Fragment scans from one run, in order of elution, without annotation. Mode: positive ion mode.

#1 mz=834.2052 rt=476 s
50.934 = 15
59.951 = 15
86.107 = 15
144.877 = 31
173.868 = 15
184.079 = 31
199.096 = 15
222.040 = 46
247.076 = 15
279.306 = 31
281.061 = 15
295.103 = 15
298.145 = 15
355.083 = 15
356.082 = 15
357.072 = 15
374.153 = 15
413.470 = 15
414.405 = 15
829.287 = 46
829.457 = 31
834.207 = 100

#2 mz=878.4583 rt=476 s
86.104 = 50
184.079 = 50
239.111 = 25
245.140 = 75
371.204 = 50
504.342 = 50
633.362 = 100
717.913 = 50
718.429 = 50
718.934 = 75
720.352 = 50
746.475 = 100
747.039 = 50
747.470 = 50
767.065 = 50
767.482 = 50
800.232 = 50
803.488 = 50
817.491 = 50
834.207 = 50
834.743 = 50
846.020 = 50

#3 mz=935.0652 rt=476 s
184.079 = 40
273.228 = 20
314.187 = 20
346.421 = 20
348.039 = 20
412.168 = 20
416.476 = 20
428.053 = 100
433.672 = 20
452.258 = 20
464.262 = 20
676.388 = 40
717.917 = 40
718.407 = 40
746.444 = 40
878.259 = 40
878.471 = 40
878.629 = 40
878.879 = 40
886.533 = 40
905.146 = 40
933.550 = 80

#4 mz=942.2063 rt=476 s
72.082 = 100
146.066 = 50
244.116 = 25
300.133 = 25
303.121 = 50
304.115 = 50
309.145 = 25
355.162 = 25
609.679 = 50
702.271 = 50
702.435 = 50
739.098 = 50
778.057 = 50
789.290 = 50
842.117 = 50
842.304 = 100
842.516 = 50
842.704 = 75
842.908 = 75
843.104 = 50
862.528 = 50
902.839 = 50

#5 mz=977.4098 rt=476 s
197.147 = 5
204.219 = 5
210.050 = 5
247.111 = 10
311.892 = 5
316.743 = 5
355.136 = 20
396.174 = 10
414.173 = 20
450.210 = 15
460.505 = 5
528.210 = 32
681.889 = 10
702.267 = 10
815.375 = 10
836.717 = 10
842.496 = 10
842.716 = 10
842.936 = 10
861.464 = 10
942.516 = 10
977.397 = 100

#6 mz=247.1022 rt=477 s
83.040 = 3
84.048 = 3
94.067 = 3
112.046 = 5
119.039 = 5
121.053 = 3
136.069 = 100
148.070 = 8
149.072 = 3
230.077 = 5

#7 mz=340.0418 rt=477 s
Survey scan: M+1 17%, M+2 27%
60.081 = 6
71.077 = 3
78.961 = 3
85.042 = 3
86.100 = 32
104.109 = 11
108.000 = 3
123.055 = 3
130.050 = 6
131.050 = 14
136.067 = 8
145.062 = 3
153.069 = 3
184.081 = 11
185.091 = 6
218.931 = 11
236.943 = 22
244.951 = 6
262.959 = 100
280.957 = 11
282.059 = 6
322.032 = 20

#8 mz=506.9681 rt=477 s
59.892 = 25
66.031 = 25
70.065 = 25
86.097 = 25
97.037 = 25
136.065 = 100
137.026 = 25
174.827 = 25
184.079 = 50
200.938 = 100
204.098 = 25
227.071 = 25
232.096 = 25
249.061 = 25
256.054 = 25
262.957 = 75
267.095 = 25
280.896 = 50
329.018 = 50
376.936 = 50
427.002 = 50
506.971 = 50

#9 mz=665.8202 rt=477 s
56.016 = 25
70.069 = 100
86.097 = 25
102.053 = 25
116.118 = 25
136.070 = 75
150.967 = 25
232.094 = 50
234.047 = 25
240.092 = 25
248.018 = 25
252.828 = 25
316.168 = 100
428.048 = 75
429.054 = 50
430.214 = 50
525.078 = 100
526.077 = 50
544.119 = 75
545.969 = 50
567.968 = 75
649.135 = 50

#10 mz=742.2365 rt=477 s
72.084 = 4
84.049 = 4
184.074 = 6
197.916 = 4
231.051 = 4
355.088 = 8
409.126 = 4
463.656 = 4
466.123 = 6
484.134 = 16
538.153 = 6
545.992 = 6
550.151 = 6
595.178 = 6
602.051 = 4
613.182 = 39
643.953 = 4
661.605 = 4
667.180 = 6
670.898 = 4
724.208 = 10
742.234 = 100

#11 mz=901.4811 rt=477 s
72.084 = 50
147.979 = 50
184.081 = 75
195.128 = 50
204.094 = 50
223.080 = 25
231.117 = 25
233.162 = 25
324.154 = 25
336.826 = 25
339.003 = 25
339.809 = 25
340.174 = 25
355.035 = 25
363.203 = 50
468.058 = 50
542.943 = 50
613.185 = 75
742.215 = 100
787.502 = 50
852.454 = 50
887.483 = 50

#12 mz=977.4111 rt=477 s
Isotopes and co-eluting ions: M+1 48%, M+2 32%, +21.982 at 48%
70.074 = 3
138.058 = 6
184.077 = 12
204.102 = 6
355.138 = 6
414.188 = 15
450.201 = 9
519.522 = 6
528.210 = 19
555.262 = 6
612.316 = 6
719.368 = 6
815.359 = 12
889.167 = 6
889.498 = 6
899.000 = 6
901.340 = 9
901.505 = 9
901.809 = 12
953.715 = 6
959.361 = 6
977.414 = 100

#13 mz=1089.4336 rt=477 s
72.996 = 40
184.087 = 40
204.090 = 40
226.832 = 20
238.757 = 20
366.139 = 40
381.770 = 20
399.701 = 20
404.735 = 20
481.075 = 20
528.223 = 100
562.229 = 40
577.773 = 20
595.168 = 40
700.994 = 40
901.509 = 40
927.390 = 60
977.401 = 60
977.625 = 40
1051.551 = 40
1078.200 = 40
1084.198 = 100

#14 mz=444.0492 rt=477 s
86.096 = 6
97.039 = 3
135.030 = 3
136.072 = 3
144.016 = 3
147.088 = 3
152.060 = 100
173.079 = 3
184.083 = 6
188.840 = 3
203.053 = 3
223.113 = 3
248.093 = 6
264.111 = 3
277.089 = 3
304.260 = 3
322.027 = 3
327.319 = 3
346.070 = 6
348.902 = 3
353.073 = 3
366.927 = 3

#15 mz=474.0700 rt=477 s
78.951 = 33
103.047 = 33
130.031 = 33
152.064 = 33
160.114 = 33
179.940 = 33
182.081 = 100
184.079 = 33
211.041 = 33
211.913 = 33
218.822 = 33
273.038 = 33
275.113 = 33
282.231 = 33
330.858 = 33
354.133 = 33
358.816 = 33
370.792 = 33
376.091 = 100
384.960 = 33
394.102 = 100
474.066 = 67

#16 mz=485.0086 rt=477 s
41.040 = 5
60.003 = 5
69.036 = 5
70.065 = 5
72.080 = 5
84.083 = 5
97.031 = 100
98.959 = 5
112.046 = 5
113.042 = 9
115.035 = 5
131.049 = 5
148.041 = 5
171.110 = 5
177.000 = 5
184.075 = 9
185.076 = 5
189.090 = 5
227.073 = 14
265.046 = 9
309.365 = 9
356.100 = 9

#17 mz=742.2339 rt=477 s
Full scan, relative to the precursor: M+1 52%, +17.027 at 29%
102.055 = 11
155.864 = 6
166.826 = 6
184.079 = 11
200.110 = 11
205.105 = 6
231.044 = 6
236.197 = 6
240.103 = 6
241.093 = 6
355.091 = 11
399.229 = 11
428.740 = 11
484.138 = 23
545.960 = 11
613.185 = 32
627.952 = 11
667.201 = 11
669.359 = 11
670.385 = 11
724.219 = 11
742.230 = 100

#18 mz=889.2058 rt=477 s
316.130 = 83
387.163 = 100
883.163 = 68

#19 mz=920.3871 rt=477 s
316.133 = 2
528.223 = 2
888.827 = 19
889.154 = 100
889.498 = 54
889.812 = 11
920.397 = 8

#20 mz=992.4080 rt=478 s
189.962 = 5
204.088 = 5
213.769 = 5
218.756 = 5
226.184 = 5
260.095 = 5
267.757 = 5
272.325 = 5
339.249 = 5
341.222 = 5
349.966 = 5
366.150 = 10
370.073 = 5
475.797 = 10
528.223 = 15
731.279 = 10
768.152 = 10
821.325 = 10
830.359 = 19
889.502 = 10
920.414 = 15
992.414 = 100

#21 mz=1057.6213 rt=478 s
184.075 = 25
230.918 = 25
234.169 = 25
234.976 = 25
318.983 = 25
371.786 = 25
398.932 = 25
408.470 = 25
429.174 = 50
435.301 = 25
435.702 = 25
508.038 = 25
509.426 = 25
533.481 = 25
536.729 = 25
555.627 = 25
564.260 = 25
583.232 = 25
992.193 = 50
992.392 = 100
1054.241 = 50
1054.433 = 50

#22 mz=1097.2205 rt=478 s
184.083 = 11
313.303 = 11
317.073 = 6
320.669 = 6
337.667 = 6
338.176 = 6
339.006 = 6
345.247 = 6
359.268 = 11
484.134 = 11
547.994 = 11
613.175 = 60
702.122 = 11
709.264 = 11
791.198 = 11
840.197 = 11
1054.013 = 11
1057.612 = 11
1057.831 = 17
1057.987 = 11
1058.215 = 17
1097.213 = 100

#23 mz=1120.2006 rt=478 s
135.962 = 12
184.075 = 12
284.324 = 6
285.263 = 6
309.726 = 12
324.169 = 6
343.281 = 6
344.921 = 6
355.030 = 6
355.438 = 6
366.117 = 6
387.326 = 6
390.966 = 6
613.185 = 100
614.184 = 12
705.007 = 12
766.661 = 12
1058.206 = 12
1097.217 = 18
1097.399 = 12
1097.557 = 12
1120.212 = 83

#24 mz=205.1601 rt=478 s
52.039 = 9
55.057 = 19
56.051 = 19
60.083 = 53
67.058 = 9
70.067 = 19
71.051 = 19
74.027 = 19
82.068 = 28
83.051 = 46
84.086 = 19
85.993 = 9
86.997 = 9
95.027 = 9
97.069 = 9
100.082 = 28
110.067 = 19
118.069 = 9
125.013 = 9
128.075 = 100
130.133 = 28
150.965 = 19

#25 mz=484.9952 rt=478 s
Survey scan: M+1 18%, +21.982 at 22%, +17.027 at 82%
83.049 = 4
83.923 = 4
95.942 = 4
97.031 = 100
98.987 = 8
100.075 = 4
112.053 = 8
115.044 = 8
138.061 = 4
140.018 = 4
143.122 = 4
145.928 = 4
148.041 = 4
149.120 = 4
155.834 = 4
155.960 = 4
176.997 = 8
180.867 = 4
184.081 = 8
204.106 = 4
227.073 = 17
258.929 = 8

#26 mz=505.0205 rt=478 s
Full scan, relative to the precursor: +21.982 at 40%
56.025 = 25
70.067 = 25
84.046 = 50
86.101 = 25
97.028 = 25
102.059 = 75
136.067 = 75
148.063 = 75
175.160 = 25
184.083 = 100
208.097 = 25
209.134 = 25
216.169 = 25
227.071 = 25
230.075 = 25
241.095 = 25
247.102 = 75
402.034 = 50
428.016 = 100
436.275 = 50
485.301 = 75
487.095 = 50

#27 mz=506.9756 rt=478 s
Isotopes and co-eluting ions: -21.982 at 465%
45.031 = 17
97.031 = 68
136.072 = 17
147.076 = 17
169.879 = 17
184.081 = 68
194.784 = 17
200.946 = 68
216.893 = 17
247.100 = 17
249.050 = 17
267.997 = 17
270.859 = 17
273.977 = 17
280.906 = 68
286.019 = 34
296.964 = 34
329.030 = 100
376.931 = 51
409.109 = 34
427.010 = 34
506.974 = 34

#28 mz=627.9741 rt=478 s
70.067 = 10
84.052 = 10
115.103 = 10
123.041 = 10
136.146 = 10
177.045 = 10
185.078 = 10
189.093 = 10
191.044 = 10
204.088 = 10
211.031 = 10
222.906 = 10
231.048 = 29
255.978 = 10
291.732 = 10
297.078 = 19
409.115 = 19
529.988 = 100
538.153 = 19
545.976 = 29
555.140 = 19
567.958 = 29

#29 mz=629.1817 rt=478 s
70.068 = 25
113.975 = 25
119.029 = 25
120.081 = 25
167.968 = 25
176.216 = 25
177.047 = 25
184.083 = 25
185.087 = 25
200.966 = 25
215.148 = 25
223.059 = 25
231.053 = 25
297.081 = 100
411.110 = 50
426.125 = 75
514.020 = 50
529.994 = 50
531.017 = 50
538.130 = 75
539.118 = 50
555.186 = 75

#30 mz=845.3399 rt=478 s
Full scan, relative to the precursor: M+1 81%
180.097 = 100
689.857 = 2
845.341 = 11

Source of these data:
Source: Homo sapiens
Mass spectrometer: ABI Sciex 6600 TripleTOF
Strain: MCF-7
Genotype: wild type
Material: breast cancer cells
Sample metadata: sample source: MCF-7 cell; chromatography: Reversed phase; ACQUITY UPLC BEH Amide (100 x 2.1mm,1.7um); treatment: Wild-type
Title: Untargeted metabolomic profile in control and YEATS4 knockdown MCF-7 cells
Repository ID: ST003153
